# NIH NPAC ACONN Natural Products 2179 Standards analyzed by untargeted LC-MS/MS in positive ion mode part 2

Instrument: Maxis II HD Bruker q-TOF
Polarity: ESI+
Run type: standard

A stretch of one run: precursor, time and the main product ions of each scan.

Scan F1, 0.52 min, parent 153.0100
m/z 97.0075(1.000);78.9954(0.383);123.0084(0.369);140.9791(0.363);141.0154(0.291);104.9957(0.256);101.0149(0.241);108.9888(0.221);118.0167(0.201);110.0180(0.151);138.9987(0.120);122.9688(0.115);88.9915(0.097);109.0100(0.086);115.0169(0.085);79.0200(0.079);132.0143(0.077);141.9822(0.060)

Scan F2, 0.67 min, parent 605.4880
m/z 170.9585(1.000);545.4913(0.627);152.9458(0.486);575.4960(0.243);155.9345(0.185);188.9655(0.178);545.9741(0.155);168.9615(0.111);150.9489(0.092);536.4843(0.091);566.4792(0.089);171.9575(0.084);137.9244(0.083);546.4844(0.081);489.4781(0.081);247.9303(0.078);565.9642(0.077);291.9369(0.066)

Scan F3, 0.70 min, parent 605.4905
m/z 170.9565(1.000);545.4877(0.509);152.9483(0.271);155.9353(0.148);575.4891(0.127);173.9445(0.100);137.9215(0.090);247.9344(0.080);566.4904(0.080);545.9848(0.079);188.9691(0.072);489.4752(0.062);235.9835(0.058);536.4969(0.058);537.9615(0.052);95.0092(0.051);544.5009(0.051);557.0152(0.046)

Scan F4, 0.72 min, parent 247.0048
m/z 159.0072(1.000);186.9284(0.543);187.0020(0.538);143.0120(0.440);171.9042(0.361);168.9905(0.257);143.9824(0.208);140.9964(0.177);189.9159(0.162);168.9169(0.137);153.8919(0.136);125.0012(0.128);123.0062(0.100);109.9770(0.094);90.9052(0.087);204.9374(0.071);97.0064(0.050);160.0074(0.037)

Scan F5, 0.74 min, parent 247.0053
m/z 159.0063(1.000);187.0021(0.893);143.0104(0.429);171.9049(0.420);186.9268(0.355);168.9923(0.354);143.9823(0.249);153.8938(0.210);168.9161(0.205);125.0024(0.114);125.9740(0.112);90.9026(0.110);109.9783(0.107);140.9953(0.087);189.9129(0.086);78.9941(0.070);204.9354(0.068);97.0109(0.046)

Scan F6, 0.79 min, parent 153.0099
m/z 97.0072(1.000);78.9962(0.333);104.9951(0.180);123.0077(0.156);110.0181(0.152);141.0186(0.152);101.0123(0.147);109.0129(0.133);140.9799(0.131);141.9864(0.117);118.0161(0.104);88.9945(0.090);138.9996(0.084);90.9488(0.076);115.0186(0.076);79.0202(0.064);100.9974(0.061);90.9816(0.060)

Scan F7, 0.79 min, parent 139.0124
m/z 97.0070(1.000);78.9964(0.331);88.9936(0.104);122.9691(0.078);118.0168(0.063);79.0218(0.060);98.9996(0.052);71.9777(0.051);110.0053(0.050);95.9954(0.043);88.0025(0.041);104.8927(0.038);80.9875(0.035);108.9885(0.035);102.0000(0.035);123.9768(0.031);106.0102(0.029);104.9571(0.029)

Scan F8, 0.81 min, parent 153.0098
m/z 97.0074(1.000);78.9968(0.484);110.0194(0.288);141.9886(0.210);140.9772(0.204);104.9955(0.201);141.0155(0.136);123.0064(0.132);108.9880(0.127);122.9698(0.121);101.0129(0.116);79.0217(0.116);109.0095(0.096);88.9923(0.069);150.9629(0.066);118.0134(0.051);124.9839(0.045);139.0008(0.044)

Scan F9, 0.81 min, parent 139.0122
m/z 97.0067(1.000);78.9956(0.236);104.9586(0.118);122.9689(0.112);118.0173(0.087);79.0226(0.066);88.9907(0.058);115.0186(0.037);105.9654(0.031);76.9643(0.030);90.9768(0.030);78.0045(0.029);108.9899(0.027);96.9782(0.026);123.9768(0.025);109.0150(0.023);101.9892(0.022);126.9968(0.021)

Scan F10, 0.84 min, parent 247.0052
m/z 159.0061(1.000);186.9269(0.616);187.0003(0.576);171.9050(0.451);143.9831(0.408);168.9922(0.381);143.0116(0.355);168.9166(0.321);153.8938(0.281);125.0007(0.216);140.9968(0.134);109.9790(0.104);90.9016(0.102);204.9320(0.078);126.9300(0.072);141.0158(0.068);125.9721(0.062);97.0065(0.051)

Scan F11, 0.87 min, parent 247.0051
m/z 159.0068(1.000);143.0107(0.569);186.9283(0.531);187.0016(0.504);143.9818(0.417);168.9892(0.390);153.8956(0.268);168.9172(0.266);171.9055(0.262);90.9020(0.178);140.9972(0.170);125.0039(0.140);127.9866(0.118);125.9741(0.117);189.9139(0.117);171.9788(0.090);204.9382(0.081);126.9239(0.078)

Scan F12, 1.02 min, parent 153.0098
m/z 97.0073(1.000);140.9808(0.440);78.9961(0.365);123.0082(0.235);104.9956(0.215);110.0164(0.201);141.0170(0.197);141.9876(0.194);109.0103(0.092);101.0133(0.092);79.0207(0.090);88.9909(0.076);118.0167(0.072);106.9719(0.062);100.9916(0.060);108.9901(0.054);86.9954(0.051);139.0019(0.050)

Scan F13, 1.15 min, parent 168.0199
m/z 108.0164(1.000);101.9982(0.838);100.0016(0.589);111.0025(0.285);101.0004(0.275);109.0063(0.250);138.9899(0.231);138.0181(0.215);110.0100(0.129);91.9869(0.116);102.9720(0.116);79.0235(0.096);102.9942(0.091);112.0095(0.087);88.0100(0.087);134.9579(0.086);79.0026(0.081);92.9908(0.077)

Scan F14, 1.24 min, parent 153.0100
m/z 97.0069(1.000);78.9976(0.464);140.9769(0.331);101.0134(0.244);141.0159(0.211);123.0071(0.210);110.0183(0.181);104.9949(0.152);109.0116(0.130);106.9768(0.112);118.0159(0.111);79.0197(0.102);108.9866(0.087);90.9799(0.082);134.9178(0.063);104.9591(0.060);122.9730(0.049);117.0004(0.049)

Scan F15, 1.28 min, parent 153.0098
m/z 97.0071(1.000);78.9962(0.412);141.0147(0.320);140.9787(0.278);101.0146(0.206);109.0129(0.173);123.0087(0.162);124.9889(0.148);104.9959(0.146);122.9662(0.109);108.9856(0.105);123.9767(0.105);104.9576(0.103);90.9806(0.100);118.0167(0.080);140.9597(0.073);106.9951(0.071);110.0198(0.065)

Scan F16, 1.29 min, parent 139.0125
m/z 97.0068(1.000);78.9962(0.411);122.9684(0.118);109.0124(0.117);88.9933(0.109);123.9734(0.109);79.0196(0.097);108.9892(0.096);95.0088(0.059);104.9605(0.051);99.0016(0.049);118.0079(0.039);120.9906(0.036);96.0061(0.028);76.9315(0.027);90.9478(0.026);96.9817(0.025);127.0014(0.025)

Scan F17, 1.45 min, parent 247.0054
m/z 159.0061(1.000);187.0036(0.773);143.0131(0.638);186.9273(0.485);168.9174(0.413);140.9961(0.363);153.8932(0.306);171.9043(0.285);143.9823(0.234);168.9907(0.163);125.0009(0.154);108.9153(0.151);125.9708(0.142);97.0024(0.083);90.9038(0.060);157.0087(0.056);199.0427(0.054);204.9416(0.048)

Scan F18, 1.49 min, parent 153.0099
m/z 97.0078(1.000);141.0158(0.394);78.9965(0.310);140.9793(0.293);110.0194(0.290);104.9946(0.171);101.0141(0.164);141.9872(0.161);108.9877(0.129);123.0084(0.122);109.0118(0.120);122.9681(0.099);79.0146(0.095);132.0120(0.084);120.9893(0.074);118.0155(0.067);88.9748(0.065);106.9740(0.058)

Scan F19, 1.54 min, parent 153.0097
m/z 97.0079(1.000);141.0152(0.398);123.0093(0.388);140.9782(0.346);78.9960(0.320);101.0135(0.258);132.0139(0.248);110.0195(0.208);118.0171(0.204);123.9773(0.203);90.9784(0.166);108.9877(0.153);104.9955(0.141);122.9696(0.135);109.0119(0.126);114.0045(0.114);115.0157(0.112);141.9876(0.106)

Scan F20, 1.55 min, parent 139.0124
m/z 97.0070(1.000);78.9956(0.316);118.0161(0.190);122.9694(0.120);123.9742(0.097);125.9546(0.092);86.9918(0.089);115.0186(0.089);103.9791(0.049);104.9598(0.046);122.0229(0.046);76.9466(0.043);100.9879(0.041);89.0006(0.039);99.0048(0.038);76.9601(0.037);91.9219(0.033);124.9873(0.033)

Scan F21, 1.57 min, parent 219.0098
m/z 159.0059(1.000);143.9822(0.353);140.9944(0.231);125.9713(0.124);122.9862(0.108);134.9562(0.090);219.0115(0.087);97.0067(0.085);161.0042(0.075);200.9983(0.066);143.9236(0.065);196.9511(0.064);159.9621(0.063);157.0088(0.059);158.9553(0.059);166.9893(0.055);120.9406(0.049);156.9765(0.048)

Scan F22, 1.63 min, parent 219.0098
m/z 159.0070(1.000);143.9855(0.290);219.0113(0.156);158.9518(0.126);200.9993(0.105);140.9964(0.094);108.0107(0.069);122.9872(0.058);143.9291(0.055);175.0553(0.041);76.9927(0.040);150.9501(0.033);131.9681(0.030);115.9950(0.028);134.9566(0.027);174.9809(0.027);99.0037(0.025);152.9328(0.025)

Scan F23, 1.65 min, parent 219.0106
m/z 159.0062(1.000);143.9813(0.282);143.9306(0.129);219.0119(0.062);120.9856(0.061);99.0012(0.059);158.9528(0.056);161.0087(0.051);97.0067(0.038);104.0151(0.038);141.9840(0.034);134.9543(0.027);78.9966(0.026);157.0083(0.025);94.0029(0.024);140.9985(0.024);202.0006(0.021);201.0016(0.020)

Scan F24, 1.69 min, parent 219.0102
m/z 159.0072(1.000);143.9828(0.314);219.0079(0.273);140.9953(0.138);141.9850(0.086);89.9421(0.062);134.9550(0.049);177.0230(0.049);127.0076(0.048);129.9257(0.040);78.9966(0.039);99.0011(0.039);152.9591(0.038);204.9437(0.037);157.0095(0.037);72.9411(0.037);121.9098(0.034);118.0833(0.032)

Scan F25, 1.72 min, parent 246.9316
m/z 159.0071(1.000);186.9276(0.664);143.0108(0.610);187.0022(0.499);171.9041(0.371);143.9809(0.293);153.8938(0.262);168.9165(0.199);168.9916(0.195);125.0011(0.191);140.9934(0.136);189.9140(0.126);90.9034(0.091);185.0059(0.072);173.9060(0.070);141.0182(0.067);204.9379(0.060);126.9245(0.055)

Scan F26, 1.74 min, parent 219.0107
m/z 159.0065(1.000);143.9818(0.413);140.9968(0.151);168.9544(0.098);200.9983(0.093);219.0114(0.091);134.9566(0.085);97.0066(0.078);99.0023(0.073);104.0141(0.066);158.9553(0.064);143.9327(0.056);161.0001(0.056);144.9941(0.052);161.0572(0.051);111.0039(0.049);105.0478(0.047);170.9898(0.046)

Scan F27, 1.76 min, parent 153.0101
m/z 97.0062(1.000);140.9802(0.549);123.0085(0.459);110.0184(0.304);141.0157(0.301);101.0145(0.275);141.9843(0.192);138.9999(0.187);104.9944(0.179);122.9671(0.155);78.9924(0.149);118.0174(0.148);79.0204(0.132);126.9979(0.130);88.9923(0.115);109.0106(0.108);137.0212(0.100);108.9901(0.091)

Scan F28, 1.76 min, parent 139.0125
m/z 97.0081(1.000);78.9962(0.448);99.0017(0.132);118.0157(0.118);122.9696(0.108);88.9870(0.107);97.9998(0.087);126.9994(0.081);108.9894(0.078);87.9961(0.062);106.0085(0.053);102.9390(0.052);87.0243(0.052);103.9967(0.050);79.0201(0.050);123.9817(0.050);101.9933(0.045);82.0071(0.044)

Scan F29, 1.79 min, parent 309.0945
m/z 309.0946(1.000);170.9573(0.472);152.9462(0.343);74.9284(0.327);188.9643(0.236);248.9230(0.127);248.9700(0.119);137.9219(0.097);181.9159(0.083);230.9539(0.083);206.9845(0.071);139.0196(0.070);131.0056(0.064);150.9440(0.061);221.0384(0.061);172.9952(0.052);190.9699(0.051);138.9980(0.051)

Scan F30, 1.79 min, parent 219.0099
m/z 159.0064(1.000);143.9824(0.506);140.9939(0.207);176.9797(0.163);200.9978(0.160);158.9543(0.132);141.9903(0.102);125.9732(0.099);143.9308(0.093);97.0077(0.089);152.9680(0.086);181.0271(0.079);122.9876(0.071);177.0214(0.070);98.9747(0.068);159.1557(0.064);140.0071(0.060);99.0040(0.046)

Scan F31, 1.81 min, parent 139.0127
m/z 97.0070(1.000);78.9976(0.175);122.9710(0.142);79.0216(0.126);104.9581(0.126);118.0156(0.086);109.0143(0.082);98.9994(0.081);108.9921(0.079);87.9957(0.068);88.9911(0.061);133.0016(0.054);77.9832(0.041);110.0076(0.039);94.9744(0.037);96.9482(0.037);106.9908(0.033);120.9982(0.029)

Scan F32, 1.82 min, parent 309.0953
m/z 170.9540(1.000);152.9450(0.872);309.0962(0.852);188.9642(0.792);248.9678(0.558);188.9236(0.491);74.9284(0.391);137.9200(0.272);216.9811(0.237);248.9309(0.224);206.9788(0.160);105.0465(0.146);134.9776(0.142);169.1024(0.133);236.9335(0.122);215.0023(0.117);307.2552(0.117);185.8822(0.105)

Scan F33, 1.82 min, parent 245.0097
m/z 157.0092(1.000);185.0066(0.921);166.9934(0.844);141.0158(0.580);97.0070(0.225);139.0032(0.161);125.0025(0.151);123.0044(0.148);141.9887(0.140);88.9905(0.116);143.0161(0.091);171.9016(0.091);159.0094(0.088);106.9915(0.075);90.9034(0.075);104.9972(0.070);79.0219(0.068);158.0145(0.065)

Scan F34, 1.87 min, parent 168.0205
m/z 108.0171(1.000);100.0012(0.901);101.9989(0.632);109.0068(0.623);138.0182(0.570);110.0089(0.276);92.9934(0.195);100.9853(0.190);117.0208(0.177);111.0032(0.170);102.9957(0.165);78.0128(0.161);138.9907(0.159);97.0078(0.125);151.9985(0.121);120.9829(0.108);139.9941(0.084);90.9024(0.083)

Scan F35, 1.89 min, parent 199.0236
m/z 121.0292(1.000);147.0269(0.988);157.0098(0.446);97.0065(0.432);169.0197(0.332);140.0301(0.293);141.9828(0.237);170.0168(0.182);120.9840(0.167);140.9819(0.156);173.0406(0.155);111.0455(0.154);125.0033(0.144);172.0303(0.143);107.0497(0.129);78.9970(0.120);122.0303(0.119);121.0679(0.117)

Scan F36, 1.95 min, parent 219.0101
m/z 159.0075(1.000);143.9827(0.251);201.0018(0.185);158.9569(0.104);157.0092(0.102);122.9847(0.091);219.0123(0.056);101.0024(0.046);79.0219(0.045);159.0670(0.044);129.0420(0.041);114.9523(0.037);168.9485(0.037);143.9357(0.036);176.9650(0.035);145.9821(0.034);108.9941(0.033);142.9723(0.032)

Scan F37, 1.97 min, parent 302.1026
m/z 302.1027(1.000);121.0289(0.904);146.0587(0.631);134.0607(0.504);254.0815(0.418);137.0113(0.233);133.0536(0.222);165.0769(0.132);155.0253(0.109);183.0176(0.098);165.0108(0.088);179.9541(0.075);224.9870(0.072);148.0730(0.069);223.9485(0.067);185.0055(0.059);134.9565(0.056);106.0515(0.055)

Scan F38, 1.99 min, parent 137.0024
m/z 95.0091(1.000);86.9922(0.515);95.9983(0.510);104.0123(0.314);77.9864(0.259);86.0022(0.194);97.0044(0.126);76.9996(0.082);116.0061(0.069);105.0019(0.061);74.9717(0.057);87.9975(0.052);99.0024(0.050);74.0033(0.044);106.0074(0.038);125.0094(0.030);96.9730(0.025);104.0937(0.024)

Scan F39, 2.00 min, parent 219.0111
m/z 159.0085(1.000);143.9825(0.417);158.9545(0.219);140.9940(0.156);219.0087(0.105);108.0038(0.090);160.0175(0.085);176.9767(0.073);143.9300(0.069);157.0161(0.058);92.9744(0.057);152.9634(0.051);196.9580(0.043);168.9467(0.041);117.0087(0.039);189.0690(0.037);145.9802(0.036);142.9629(0.034)

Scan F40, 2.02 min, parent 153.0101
m/z 97.0082(1.000);140.9807(0.329);141.0136(0.250);123.0106(0.236);78.9961(0.233);101.0140(0.169);141.9884(0.126);79.0210(0.104);104.9943(0.102);110.0183(0.101);88.9922(0.083);104.9588(0.079);122.9687(0.076);109.0132(0.075);123.9763(0.066);90.9780(0.065);139.0017(0.062);150.9601(0.062)

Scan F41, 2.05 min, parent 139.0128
m/z 97.0081(1.000);127.9739(0.136);78.9966(0.114);123.9800(0.109);79.0195(0.106);118.0155(0.105);76.9596(0.067);105.0128(0.064);90.9774(0.061);80.0068(0.060);108.9796(0.052);100.0774(0.052);105.0385(0.047);99.0011(0.043);86.9918(0.041);78.9835(0.041);88.9915(0.036);105.9668(0.032)

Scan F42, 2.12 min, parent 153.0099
m/z 97.0061(1.000);78.9960(0.417);141.0167(0.361);140.9773(0.322);110.0197(0.232);108.9898(0.205);141.9835(0.203);109.0110(0.194);118.0162(0.190);104.9944(0.176);123.0079(0.151);121.0272(0.122);142.9915(0.083);121.0091(0.078);114.0050(0.073);139.0065(0.070);91.0551(0.069);95.9733(0.067)

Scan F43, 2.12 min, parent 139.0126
m/z 97.0079(1.000);78.9969(0.340);109.0109(0.232);87.9971(0.153);122.9695(0.132);79.0225(0.129);104.9574(0.116);88.9944(0.102);115.0107(0.098);111.0252(0.088);108.9890(0.073);80.0067(0.059);110.0128(0.059);100.9930(0.046);81.9934(0.043);90.9786(0.041);127.9706(0.038);123.9178(0.033)

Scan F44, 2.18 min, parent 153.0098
m/z 97.0069(1.000);110.0174(0.732);78.9968(0.604);141.0160(0.587);140.9811(0.422);101.0125(0.327);141.9878(0.228);132.0108(0.176);126.9988(0.165);123.0080(0.158);104.9974(0.143);115.0205(0.131);108.9875(0.129);100.0065(0.122);118.9855(0.115);107.9807(0.111);91.9060(0.107);90.9986(0.099)

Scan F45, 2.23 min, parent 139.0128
m/z 97.0069(1.000);78.9962(0.471);79.0225(0.219);87.9999(0.143);99.0009(0.118);127.9674(0.108);69.9806(0.104);96.0088(0.090);104.0140(0.081);109.0114(0.079);77.9867(0.079);88.9623(0.078);108.9918(0.077);123.0023(0.076);118.0160(0.071);122.9697(0.071);100.9890(0.068);102.9942(0.060)

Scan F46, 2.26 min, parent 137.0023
m/z 95.0089(1.000);86.9921(0.879);95.9977(0.395);104.0137(0.383);86.0023(0.292);87.9953(0.110);97.0017(0.103);116.0047(0.086);77.9861(0.084);77.0017(0.083);118.9934(0.072);87.0423(0.052);125.0069(0.048);95.9716(0.047);101.9953(0.042);88.0721(0.041);108.0070(0.038);74.9744(0.037)

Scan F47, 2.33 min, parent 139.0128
m/z 97.0070(1.000);78.9964(0.224);122.9668(0.161);88.9904(0.124);104.9578(0.107);105.9652(0.085);108.9907(0.073);109.0166(0.062);86.9924(0.055);123.9765(0.055);96.0523(0.053);89.9690(0.052);97.9946(0.052);103.9866(0.050);79.0182(0.049);118.9914(0.049);124.9651(0.048);118.0166(0.045)

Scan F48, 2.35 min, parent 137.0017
m/z 95.0096(1.000);95.9990(0.488);104.0139(0.427);86.9930(0.346);77.9869(0.237);116.0054(0.231);86.0027(0.120);97.0026(0.073);125.0111(0.060);88.0006(0.051);134.9181(0.049);87.9296(0.045);78.0158(0.032);116.9960(0.025);87.0602(0.023);107.0477(0.022);108.9779(0.022);99.0045(0.022)

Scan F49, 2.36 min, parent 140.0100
m/z 97.0072(1.000);99.0024(0.610);78.9970(0.271);88.9951(0.183);101.9947(0.132);122.9666(0.125);115.0194(0.123);129.9736(0.091);123.0036(0.079);88.9779(0.070);123.9779(0.068);124.9638(0.068);117.0115(0.063);90.9888(0.058);127.9900(0.052);97.9996(0.049);138.0296(0.049);80.9922(0.049)

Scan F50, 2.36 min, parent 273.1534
m/z 177.1278(1.000);195.1376(0.857);194.9893(0.294);185.0067(0.228);121.0651(0.208);149.1326(0.196);81.0691(0.150);159.1156(0.146);93.0705(0.142);107.0860(0.122);135.0789(0.117);166.9944(0.117);157.0115(0.116);213.0017(0.105);109.0641(0.096);105.0691(0.086);195.0626(0.083);123.0064(0.082)

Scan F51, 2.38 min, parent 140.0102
m/z 97.0052(1.000);98.9946(0.825);78.9955(0.423);120.0156(0.372);122.9720(0.328);94.9749(0.283);110.0067(0.283);98.0165(0.256);107.9424(0.253);126.9990(0.253);113.9899(0.250);124.9774(0.204);118.9942(0.189);104.9651(0.169);88.9898(0.162);79.0167(0.151);117.0073(0.141);80.9975(0.139)

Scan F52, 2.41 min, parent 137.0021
m/z 95.0092(1.000);86.9934(0.941);95.9992(0.813);104.0130(0.362);77.9860(0.266);76.9972(0.143);85.9983(0.108);125.0129(0.085);134.0175(0.069);94.9757(0.068);115.9937(0.065);87.9311(0.060);108.0105(0.053);118.0002(0.052);100.0892(0.051);118.9926(0.045);116.9938(0.044);102.9541(0.041)

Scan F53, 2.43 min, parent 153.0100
m/z 97.0075(1.000);101.0125(0.458);78.9947(0.424);141.0161(0.379);122.9738(0.273);110.0186(0.193);104.9958(0.191);140.9785(0.165);108.9893(0.155);123.0064(0.154);90.9805(0.130);118.0157(0.121);141.9884(0.097);93.0147(0.064);142.9858(0.063);150.9648(0.063);124.9642(0.063);143.9683(0.062)

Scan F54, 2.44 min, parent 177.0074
m/z 95.0091(1.000);104.0134(0.470);96.0051(0.319);86.0036(0.236);116.0059(0.192);117.0035(0.152);117.9992(0.124);105.0113(0.111);86.9940(0.098);97.0056(0.097);147.0052(0.097);125.0112(0.091);126.0082(0.056);146.0092(0.054);85.9881(0.051);108.9946(0.050);77.9883(0.049);109.9858(0.042)

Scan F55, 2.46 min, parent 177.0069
m/z 95.0091(1.000);104.0143(0.597);96.0054(0.411);86.0028(0.318);116.0055(0.304);86.9941(0.167);126.0091(0.149);105.0121(0.140);117.0035(0.128);117.9997(0.114);97.0050(0.106);108.9940(0.097);146.0070(0.086);77.9874(0.066);125.0095(0.066);77.9952(0.064);87.9969(0.064);147.0064(0.057)

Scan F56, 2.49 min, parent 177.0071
m/z 95.0089(1.000);104.0145(0.544);96.0057(0.276);116.0061(0.254);86.0031(0.205);125.0102(0.162);105.0128(0.149);117.0022(0.140);117.9999(0.137);147.0043(0.096);76.9975(0.096);86.9945(0.094);97.0026(0.072);87.9939(0.072);126.0084(0.063);77.9943(0.056);107.0000(0.039);91.0546(0.038)

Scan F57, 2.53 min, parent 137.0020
m/z 95.0089(1.000);95.9980(0.797);86.9929(0.530);104.0138(0.379);86.0030(0.254);77.9870(0.124);116.0051(0.112);79.0002(0.043);102.9531(0.039);76.9981(0.038);87.9292(0.037);105.0041(0.036);79.0196(0.035);87.0315(0.028);95.9108(0.023);85.0044(0.022);97.0035(0.021);125.0075(0.021)

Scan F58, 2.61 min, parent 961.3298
m/z 131.0486(1.000);293.1041(0.324);149.0602(0.139);275.0927(0.124);132.0514(0.090);500.1458(0.038);294.1072(0.035);97.0294(0.035);103.0545(0.032)

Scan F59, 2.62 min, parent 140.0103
m/z 97.0071(1.000);99.0058(0.549);78.9947(0.540);92.9745(0.322);124.9657(0.285);122.9867(0.255);88.0010(0.191);109.9775(0.159);79.0202(0.139);119.0150(0.134);97.9982(0.125);134.0735(0.120);81.0191(0.119);122.9569(0.103);80.9798(0.098);125.9665(0.093);78.0128(0.074)

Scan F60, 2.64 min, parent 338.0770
m/z 131.0492(1.000);103.0548(0.952);98.9754(0.285);237.0254(0.227);119.9624(0.218);260.0628(0.194);215.9815(0.138);287.0432(0.137);84.9585(0.132);177.0072(0.128);197.9787(0.121);219.9781(0.121);132.0514(0.117);240.1199(0.113);179.9568(0.113);134.9964(0.112);105.0318(0.105);183.9186(0.097)
